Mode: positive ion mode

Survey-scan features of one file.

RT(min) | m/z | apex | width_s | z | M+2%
16.72 | 537.906 | 2.9e1 | 8 | - | -
16.72 | 521.478 | 2.6e1 | 5 | - | -
16.72 | 492.449 | 2.3e1 | 4 | - | -
16.72 | 143.067 | 2.3e1 | 16 | - | -
16.73 | 579.565 | 7.0e1 | 5 | - | -
16.73 | 679.666 | 4.8e1 | 5 | - | -
16.73 | 523.494 | 4.3e1 | 7 | - | -
16.73 | 547.478 | 4.2e1 | 7 | - | -
16.73 | 613.535 | 3.8e1 | 14 | - | -
16.73 | 699.622 | 3.3e1 | 4 | - | -
16.73 | 611.499 | 2.6e1 | 3 | - | -
16.73 | 639.537 | 2.1e1 | 4 | - | -
16.73 | 738.684 | 2.1e1 | 4 | - | -
16.73 | 341.261 | 1.9e1 | 2 | - | -
16.73 | 768.721 | 1.1e1 | 6 | - | -
16.73 | 628.565 | 6.9e1 | 4 | - | -
16.73 | 589.537 | 5.0e1 | 7 | - | -
16.73 | 714.674 | 3.8e1 | 9 | - | -
16.73 | 129.985 | 2.9e1 | 2 | - | -
16.73 | 744.739 | 2.8e1 | 7 | - | -
16.73 | 492.437 | 2.4e1 | 7 | - | -
16.74 | 406.328 | 6.7e1 | 7 | - | -
16.74 | 586.522 | 4.8e1 | 7 | - | -
16.74 | 587.522 | 4.5e1 | 9 | - | -
16.74 | 561.498 | 4.3e1 | 5 | - | -
16.74 | 685.628 | 3.3e1 | 5 | - | -
16.74 | 669.614 | 3.3e1 | 5 | - | -
16.74 | 421.329 | 3.2e1 | 16 | - | -
16.74 | 611.520 | 2.7e1 | 7 | - | -
16.74 | 149.930 | 2.1e1 | 7 | - | -
16.75 | 577.544 | 6.8e1 | 12 | - | -
16.75 | 649.632 | 5.8e1 | 9 | - | -
16.75 | 671.618 | 4.1e1 | 3 | - | -
16.75 | 571.483 | 2.7e1 | 6 | - | -
16.75 | 750.705 | 2.6e1 | 7 | - | -
16.75 | 599.642 | 1.5e1 | 5 | - | -
16.76 | 631.574 | 5.6e1 | 5 | - | -
16.76 | 627.564 | 4.3e1 | 10 | - | -
16.76 | 469.920 | 3.1e1 | 13 | - | -
16.76 | 355.274 | 2.7e1 | 5 | - | -
16.76 | 511.506 | 2.3e1 | 4 | - | -
16.76 | 486.504 | 2.0e1 | 6 | - | -
16.77 | 635.612 | 6.8e1 | 7 | - | -
16.77 | 670.622 | 5.7e1 | 5 | - | -
16.77 | 537.505 | 5.1e1 | 4 | - | -
16.77 | 573.493 | 4.1e1 | 8 | - | -
16.77 | 545.486 | 2.9e1 | 5 | - | -
16.77 | 802.796 | 2.8e1 | 4 | - | -
16.78 | 591.552 | 6.7e1 | 18 | - | -
16.78 | 617.568 | 5.9e1 | 7 | - | -
16.78 | 663.634 | 5.8e1 | 3 | - | -
16.78 | 549.504 | 5.0e1 | 14 | - | -
16.78 | 553.544 | 4.7e1 | 6 | - | -
16.78 | 547.493 | 4.5e1 | 15 | - | -
16.78 | 572.505 | 4.2e1 | 6 | - | -
16.78 | 273.165 | 1.3e1 | 7 | - | -
16.79 | 561.504 | 4.5e1 | 17 | - | -
16.79 | 641.575 | 4.4e1 | 11 | - | -
16.79 | 702.863 | 3.1e1 | 12 | - | -
16.79 | 499.502 | 1.8e1 | 11 | - | -
16.79 | 464.408 | 1.8e1 | 7 | - | -
16.79 | 642.594 | 5.4e1 | 4 | - | -
16.79 | 532.475 | 5.3e1 | 7 | - | -
16.79 | 506.461 | 4.7e1 | 9 | - | -
16.79 | 671.605 | 4.5e1 | 7 | - | -
16.79 | 700.668 | 4.1e1 | 4 | - | -
16.79 | 694.692 | 3.8e1 | 4 | - | -
16.79 | 669.595 | 3.8e1 | 5 | - | -
16.79 | 555.570 | 3.8e1 | 4 | - | -
16.79 | 724.664 | 3.4e1 | 7 | - | -
16.79 | 745.709 | 2.2e1 | 5 | - | -
16.79 | 505.436 | 1.8e1 | 2 | - | -
16.79 | 384.341 | 1.1e1 | 3 | - | -
16.80 | 647.618 | 6.2e1 | 16 | - | -
16.80 | 560.514 | 6.1e1 | 6 | - | -
16.80 | 443.338 | 4.7e1 | 5 | - | -
16.80 | 718.717 | 4.4e1 | 5 | - | -
16.80 | 516.446 | 2.2e1 | 4 | - | -
16.80 | 502.435 | 1.8e1 | 6 | - | -
16.81 | 526.529 | 6.2e1 | 4 | - | -
16.81 | 645.599 | 5.9e1 | 40 | - | -
16.81 | 615.551 | 5.1e1 | 8 | - | -
16.81 | 498.895 | 4.6e1 | 7 | - | -
16.81 | 726.680 | 3.0e1 | 3 | - | -
16.81 | 664.468 | 1.0e1 | 6 | - | -
16.82 | 567.557 | 6.5e1 | 19 | - | -
16.82 | 628.574 | 5.6e1 | 5 | - | -
16.82 | 525.516 | 3.8e1 | 4 | - | -
16.82 | 533.479 | 3.6e1 | 4 | - | -
16.82 | 626.646 | 3.2e1 | 5 | - | -
16.82 | 454.433 | 1.8e1 | 6 | - | -
16.83 | 522.496 | 7.0e1 | 22 | 1 | -
16.83 | 688.659 | 5.9e1 | 6 | - | -
16.83 | 589.529 | 5.5e1 | 7 | - | -
16.83 | 716.682 | 5.3e1 | 7 | - | -
16.83 | 601.552 | 4.2e1 | 4 | - | -
16.83 | 669.609 | 4.1e1 | 5 | - | -
16.83 | 471.334 | 2.2e1 | 6 | - | -
16.83 | 326.871 | 2.2e1 | 6 | - | -
16.83 | 468.444 | 2.1e1 | 5 | - | -
16.84 | 676.656 | 7.3e1 | 12 | - | -
16.84 | 661.623 | 5.6e1 | 6 | - | -
16.84 | 704.676 | 5.2e1 | 4 | - | -
16.84 | 103.957 | 2.8e1 | 14 | - | -
16.84 | 760.738 | 2.5e1 | 5 | - | -
16.84 | 468.450 | 1.9e1 | 12 | - | -
16.84 | 571.607 | 1.9e1 | 4 | - | -
16.84 | 658.620 | 7.1e1 | 8 | - | -
16.84 | 649.635 | 6.2e1 | 3 | - | -
16.84 | 508.478 | 5.5e1 | 12 | - | -
16.84 | 673.629 | 4.6e1 | 7 | - | -
16.84 | 698.635 | 4.6e1 | 9 | - | -
16.84 | 679.660 | 4.6e1 | 6 | - | -
16.84 | 583.582 | 4.5e1 | 6 | - | -
16.84 | 496.485 | 4.3e1 | 5 | - | -
16.84 | 721.691 | 2.8e1 | 4 | - | -
16.84 | 711.675 | 2.2e1 | 6 | - | -
16.85 | 579.553 | 7.3e1 | 23 | - | -
16.85 | 565.539 | 6.8e1 | 13 | - | -
16.85 | 643.579 | 6.3e1 | 15 | - | -
16.85 | 680.677 | 5.5e1 | 5 | - | -
16.85 | 544.478 | 3.6e1 | 7 | - | -
16.85 | 713.658 | 2.9e1 | 6 | - | -
16.85 | 689.670 | 2.7e1 | 3 | - | -
16.85 | 481.439 | 2.3e1 | 3 | - | -
16.85 | 770.723 | 1.7e1 | 9 | - | -
16.86 | 685.623 | 4.0e1 | 3 | - | -
16.86 | 712.651 | 3.8e1 | 4 | - | -
16.86 | 575.398 | 2.0e1 | 4 | - | -
16.86 | 466.441 | 1.9e1 | 6 | - | -
16.87 | 690.678 | 6.3e1 | 5 | - | -
16.87 | 536.162 | 6.1e1 | 4 | - | -
16.87 | 537.513 | 5.3e1 | 10 | - | -
16.87 | 700.664 | 4.9e1 | 3 | - | -
16.87 | 535.500 | 4.5e1 | 7 | - | -
16.87 | 730.703 | 4.1e1 | 6 | - | -
16.87 | 511.500 | 3.5e1 | 4 | - | -
16.87 | 741.875 | 2.1e1 | 9 | - | -
16.87 | 663.450 | 1.8e1 | 6 | - | -
16.88 | 526.523 | 7.1e1 | 7 | - | -
16.88 | 686.641 | 7.0e1 | 5 | - | -
16.88 | 647.609 | 6.4e1 | 4 | - | -
16.88 | 577.540 | 6.1e1 | 7 | - | -
16.88 | 545.480 | 3.3e1 | 9 | - | -
16.88 | 513.511 | 2.6e1 | 7 | - | -
16.88 | 752.696 | 2.5e1 | 4 | - | -
16.88 | 605.893 | 2.4e1 | 12 | - | -
16.88 | 543.450 | 2.4e1 | 10 | - | -
16.89 | 614.555 | 6.1e1 | 17 | - | -
16.89 | 553.546 | 5.6e1 | 6 | - | -
16.89 | 371.308 | 4.5e1 | 3 | - | -
16.90 | 595.590 | 7.3e1 | 6 | - | -
16.90 | 548.514 | 6.9e1 | 10 | - | -
16.90 | 663.642 | 6.8e1 | 9 | - | -
16.90 | 362.925 | 6.8e1 | 29 | - | -
16.90 | 631.584 | 6.0e1 | 11 | - | -
16.90 | 575.527 | 5.6e1 | 10 | - | -
16.90 | 656.602 | 5.4e1 | 4 | - | -
16.90 | 399.291 | 4.6e1 | 8 | - | -
16.90 | 612.536 | 3.0e1 | 6 | - | -
16.90 | 531.465 | 1.8e1 | 5 | - | -
16.90 | 623.615 | 7.2e1 | 9 | - | -
16.90 | 617.557 | 6.4e1 | 8 | - | -
16.90 | 586.524 | 5.5e1 | 7 | - | -
16.90 | 685.616 | 3.2e1 | 4 | - | -
16.90 | 466.429 | 2.3e1 | 6 | - | -
16.90 | 766.707 | 1.9e1 | 4 | - | -
16.91 | 628.568 | 6.6e1 | 6 | - | -
16.91 | 659.619 | 6.1e1 | 4 | - | -
16.91 | 718.712 | 4.7e1 | 4 | - | -
16.91 | 556.575 | 3.9e1 | 6 | - | -
16.91 | 559.502 | 3.8e1 | 4 | - | -
16.91 | 709.639 | 3.8e1 | 6 | - | -
16.91 | 517.444 | 2.5e1 | 3 | - | -
16.92 | 637.635 | 6.0e1 | 6 | - | -
16.92 | 642.592 | 5.9e1 | 3 | - | -
16.92 | 716.688 | 4.4e1 | 5 | - | -
16.92 | 693.679 | 4.3e1 | 3 | - | -
16.92 | 714.670 | 4.3e1 | 7 | - | -
16.92 | 547.484 | 4.3e1 | 6 | - | -
16.92 | 708.720 | 4.2e1 | 7 | - | -
16.92 | 720.713 | 4.1e1 | 5 | - | -
16.92 | 726.662 | 3.4e1 | 8 | - | -
16.92 | 653.668 | 3.2e1 | 4 | - | -
16.92 | 838.808 | 2.4e1 | 3 | - | -
16.92 | 784.730 | 2.0e1 | 4 | - | -
16.92 | 149.022 | 1.5e1 | 7 | - | -
16.93 | 612.579 | 6.2e1 | 6 | - | -
16.93 | 677.662 | 5.5e1 | 7 | - | -
16.93 | 546.504 | 5.4e1 | 5 | - | -
16.93 | 157.082 | 4.7e1 | 19 | - | -
16.93 | 523.496 | 3.9e1 | 6 | - | -
16.93 | 716.702 | 3.7e1 | 5 | - | -
16.93 | 639.649 | 3.7e1 | 5 | - | -
16.93 | 583.593 | 3.6e1 | 5 | - | -
16.93 | 737.709 | 2.0e1 | 6 | - | -
16.94 | 674.639 | 6.9e1 | 3 | - | -
16.94 | 666.661 | 5.8e1 | 4 | - | -
16.94 | 512.506 | 5.5e1 | 7 | - | -
16.94 | 615.559 | 5.0e1 | 7 | - | -
16.94 | 587.518 | 4.7e1 | 11 | - | -
16.94 | 721.592 | 3.7e1 | 5 | - | -
16.95 | 603.551 | 6.6e1 | 28 | - | -
16.95 | 560.502 | 6.6e1 | 3 | - | -
16.95 | 628.560 | 5.6e1 | 3 | - | -
16.95 | 520.477 | 5.4e1 | 13 | - | -
16.95 | 704.674 | 5.3e1 | 3 | - | -
16.95 | 561.496 | 5.0e1 | 4 | - | -
16.95 | 740.689 | 2.8e1 | 6 | - | -
16.95 | 672.628 | 6.5e1 | 13 | - | -
16.95 | 692.697 | 6.5e1 | 5 | - | -
16.95 | 551.522 | 6.4e1 | 8 | - | -
16.95 | 659.611 | 5.4e1 | 6 | - | -
16.95 | 573.505 | 4.6e1 | 3 | - | -
16.95 | 668.589 | 3.9e1 | 5 | - | -
16.95 | 484.476 | 3.1e1 | 12 | - | -
16.95 | 421.335 | 2.5e1 | 5 | - | -
16.95 | 500.512 | 2.4e1 | 6 | - | -
16.95 | 143.067 | 2.2e1 | 8 | - | -
16.95 | 147.932 | 2.1e1 | 7 | - | -
16.95 | 555.457 | 2.1e1 | 4 | - | -
16.96 | 649.626 | 6.8e1 | 5 | - | -
16.96 | 603.562 | 6.0e1 | 5 | - | -
16.96 | 640.573 | 4.8e1 | 6 | - | -
16.96 | 414.263 | 4.5e1 | 4 | - | -
16.96 | 544.475 | 3.6e1 | 4 | - | -
16.96 | 559.481 | 3.5e1 | 4 | - | -
16.96 | 326.875 | 2.5e1 | 7 | - | -
16.96 | 466.438 | 2.0e1 | 3 | - | -
16.97 | 546.494 | 5.6e1 | 12 | - | -
16.97 | 714.686 | 3.9e1 | 3 | - | -
16.97 | 391.281 | 3.5e1 | 4 | - | -
16.97 | 518.461 | 3.3e1 | 4 | - | -
16.97 | 504.444 | 3.1e1 | 10 | - | -
16.97 | 584.493 | 2.6e1 | 4 | - | -
16.97 | 483.463 | 1.6e1 | 3 | - | -
16.98 | 522.488 | 5.6e1 | 3 | - | -
16.98 | 537.502 | 5.5e1 | 3 | - | -
16.98 | 572.521 | 5.0e1 | 4 | - | -
16.98 | 469.916 | 3.0e1 | 4 | - | -
16.98 | 530.466 | 2.3e1 | 7 | - | -
16.99 | 532.477 | 4.4e1 | 4 | - | -
16.99 | 511.504 | 3.6e1 | 4 | - | -
16.99 | 575.404 | 2.7e1 | 4 | - | -
16.99 | 673.878 | 2.3e1 | 11 | - | -
17.00 | 802.796 | 2.7e1 | 6 | - | -
17.00 | 741.859 | 2.2e1 | 4 | - | -
17.00 | 698.642 | 6.1e1 | 8 | - | -
17.00 | 411.346 | 2.4e1 | 3 | - | -
17.00 | 429.292 | 2.3e1 | 3 | - | -
17.00 | 408.332 | 2.0e1 | 3 | - | -
17.01 | 697.644 | 6.4e1 | 6 | - | -
17.01 | 575.514 | 5.0e1 | 4 | - | -
17.01 | 284.179 | 4.1e1 | 3 | - | -
17.01 | 193.158 | 3.8e1 | 3 | - | -
17.02 | 702.857 | 4.2e1 | 4 | - | -
17.02 | 715.659 | 2.9e1 | 5 | - | -
17.03 | 728.700 | 4.5e1 | 5 | - | -
17.03 | 668.597 | 3.6e1 | 3 | - | -
17.03 | 760.760 | 2.7e1 | 5 | - | -
17.03 | 468.451 | 2.1e1 | 3 | - | -
17.04 | 665.650 | 6.7e1 | 4 | - | -
17.04 | 571.494 | 3.8e1 | 3 | - | -
17.04 | 476.415 | 1.4e1 | 3 | - | -
17.05 | 567.557 | 5.9e1 | 6 | - | -
17.05 | 496.482 | 5.2e1 | 12 | - | -
17.05 | 687.640 | 5.0e1 | 22 | - | -
17.05 | 653.665 | 4.0e1 | 4 | - | -
17.05 | 357.253 | 1.9e1 | 4 | - | -
17.06 | 617.571 | 7.1e1 | 9 | - | -
17.06 | 146.983 | 4.6e1 | 5 | - | -
17.06 | 519.466 | 2.9e1 | 4 | - | -
17.06 | 357.261 | 2.0e1 | 5 | - | -
17.06 | 699.635 | 5.7e1 | 6 | - | -
17.06 | 694.711 | 5.5e1 | 5 | - | -
17.06 | 714.671 | 5.2e1 | 5 | - | -
17.06 | 639.540 | 3.9e1 | 3 | - | -
17.06 | 742.720 | 2.9e1 | 5 | - | -
17.06 | 841.792 | 1.9e1 | 4 | - | -
17.07 | 532.469 | 4.8e1 | 6 | - | -
17.07 | 484.487 | 4.0e1 | 8 | - | -
17.07 | 514.523 | 3.9e1 | 4 | - | -
17.07 | 537.907 | 3.2e1 | 8 | - | -
17.07 | 507.457 | 2.9e1 | 5 | - | -
17.07 | 470.465 | 2.7e1 | 9 | - | -
17.07 | 102.092 | 1.7e1 | 10 | - | -
17.07 | 197.974 | 1.2e1 | 4 | - | -
17.08 | 718.708 | 6.4e1 | 4 | - | -
17.08 | 546.486 | 6.3e1 | 4 | - | -
17.08 | 556.571 | 4.5e1 | 7 | 1 | -
17.08 | 760.746 | 4.1e1 | 5 | - | -
17.08 | 129.985 | 3.9e1 | 8 | - | -
17.08 | 703.673 | 3.6e1 | 5 | - | -
17.08 | 725.656 | 2.7e1 | 7 | - | -
17.08 | 313.230 | 2.5e1 | 4 | - | -
17.08 | 768.713 | 2.0e1 | 4 | - | -
17.08 | 469.445 | 1.6e1 | 3 | - | -
17.09 | 520.487 | 7.1e1 | 3 | - | -
17.09 | 563.521 | 7.0e1 | 11 | - | -
17.09 | 498.497 | 5.1e1 | 11 | - | -
17.09 | 506.464 | 4.9e1 | 8 | - | -
17.09 | 559.490 | 4.1e1 | 8 | - | -
17.10 | 628.570 | 7.1e1 | 3 | - | -
17.10 | 615.553 | 6.6e1 | 7 | - | -
17.10 | 597.611 | 6.0e1 | 6 | - | -
17.10 | 702.848 | 5.6e1 | 4 | - | -
17.10 | 634.872 | 5.1e1 | 13 | - | -
17.10 | 740.690 | 3.9e1 | 3 | - | -
17.10 | 585.489 | 2.7e1 | 5 | - | -
17.10 | 870.769 | 2.6e1 | 6 | - | -
17.11 | 668.615 | 6.3e1 | 8 | - | -
17.11 | 547.495 | 5.8e1 | 5 | - | -
17.11 | 558.491 | 5.6e1 | 26 | - | -
17.11 | 484.470 | 3.9e1 | 5 | - | -
17.11 | 149.931 | 2.1e1 | 7 | - | -
17.11 | 651.647 | 7.3e1 | 14 | - | -
17.11 | 575.518 | 6.8e1 | 17 | - | -
17.11 | 399.308 | 6.3e1 | 9 | 1 | -
17.11 | 611.613 | 6.1e1 | 9 | - | -
17.11 | 726.680 | 4.1e1 | 7 | - | -
17.11 | 545.476 | 3.7e1 | 7 | - | -
17.11 | 729.713 | 2.5e1 | 6 | - | -
17.11 | 438.391 | 2.0e1 | 7 | - | -
17.12 | 687.648 | 5.5e1 | 3 | - | -
17.12 | 683.615 | 5.5e1 | 5 | - | -
17.12 | 746.722 | 4.0e1 | 7 | - | -
17.12 | 480.446 | 3.9e1 | 7 | - | -
17.12 | 504.455 | 3.2e1 | 8 | - | -
17.12 | 605.884 | 3.2e1 | 7 | - | -
17.12 | 772.754 | 3.0e1 | 7 | - | -
17.12 | 906.807 | 2.7e1 | 5 | - | -
17.12 | 103.955 | 2.4e1 | 8 | - | -
17.12 | 513.510 | 2.1e1 | 5 | - | -
17.13 | 730.708 | 5.5e1 | 9 | - | -
17.13 | 712.662 | 4.6e1 | 12 | - | -
17.13 | 506.470 | 4.4e1 | 5 | - | -
17.13 | 585.616 | 1.7e1 | 5 | - | -
17.13 | 197.971 | 1.6e1 | 5 | - | -
17.14 | 704.683 | 7.1e1 | 9 | - | -
17.14 | 539.527 | 7.0e1 | 16 | - | -
17.14 | 551.523 | 6.9e1 | 9 | - | -
17.14 | 671.613 | 6.2e1 | 9 | - | -
17.14 | 533.466 | 5.3e1 | 6 | - | -
17.14 | 731.704 | 4.3e1 | 8 | - | -
17.14 | 401.935 | 3.8e1 | 11 | - | -
17.14 | 569.449 | 2.9e1 | 4 | - | -
17.14 | 473.337 | 2.1e1 | 4 | - | -
17.14 | 186.152 | 1.8e1 | 5 | - | -
17.15 | 586.527 | 7.0e1 | 11 | - | -
17.15 | 732.701 | 5.8e1 | 7 | - | -
17.15 | 496.476 | 5.6e1 | 12 | - | -
17.15 | 587.528 | 5.6e1 | 11 | - | -
17.15 | 494.458 | 5.0e1 | 8 | - | -
17.15 | 667.683 | 4.3e1 | 3 | - | -
17.15 | 326.879 | 3.6e1 | 4 | - | -
17.15 | 519.457 | 3.4e1 | 6 | - | -
17.15 | 537.915 | 3.0e1 | 5 | - | -
17.15 | 1074.733 | 2.1e1 | 5 | - | -
17.15 | 243.939 | 1.8e1 | 3 | - | -
17.16 | 628.562 | 7.0e1 | 3 | - | -
17.16 | 537.513 | 6.8e1 | 20 | - | -
17.16 | 655.574 | 5.5e1 | 4 | - | -
17.16 | 585.505 | 5.5e1 | 7 | - | -
17.16 | 702.865 | 5.2e1 | 3 | - | -
17.16 | 441.294 | 4.4e1 | 7 | - | -
17.16 | 610.495 | 2.4e1 | 5 | - | -
17.17 | 665.659 | 7.3e1 | 14 | - | -
17.17 | 706.710 | 7.0e1 | 8 | - | -
17.17 | 573.509 | 4.7e1 | 5 | - | -
17.17 | 466.438 | 2.4e1 | 4 | - | -
17.17 | 784.713 | 2.3e1 | 3 | - | -
17.17 | 447.904 | 2.2e1 | 7 | - | -
17.17 | 718.706 | 7.2e1 | 18 | - | -
17.17 | 702.666 | 6.8e1 | 3 | - | -
17.17 | 520.480 | 6.3e1 | 8 | - | -
17.17 | 561.505 | 5.7e1 | 3 | - | -
17.17 | 532.479 | 5.2e1 | 5 | - | -
17.17 | 506.463 | 5.0e1 | 8 | - | -
17.17 | 724.667 | 4.5e1 | 8 | - | -
17.18 | 508.477 | 6.6e1 | 21 | - | -
17.18 | 720.719 | 6.2e1 | 5 | - | -
17.18 | 691.668 | 5.8e1 | 5 | - | -
17.18 | 569.582 | 5.5e1 | 5 | - | -
17.18 | 511.494 | 4.4e1 | 12 | - | -
17.18 | 760.732 | 3.3e1 | 5 | - | -
17.18 | 667.564 | 2.9e1 | 4 | - | -
17.18 | 741.685 | 2.3e1 | 6 | - | -
17.18 | 745.709 | 1.7e1 | 3 | - | -
17.18 | 102.126 | 1.6e1 | 15 | - | -
17.19 | 627.548 | 5.8e1 | 14 | - | -
17.19 | 731.483 | 5.0e1 | 4 | - | -
17.19 | 492.443 | 3.6e1 | 6 | - | -
17.19 | 545.461 | 3.4e1 | 3 | - | -
17.19 | 505.442 | 3.2e1 | 12 | - | -
17.19 | 753.704 | 1.4e1 | 4 | - | -
17.20 | 512.509 | 6.9e1 | 17 | - | -
17.20 | 599.523 | 4.8e1 | 6 | - | -
17.20 | 705.691 | 4.6e1 | 6 | - | -
17.20 | 541.536 | 4.5e1 | 4 | - | -
17.20 | 740.701 | 4.2e1 | 7 | - | -
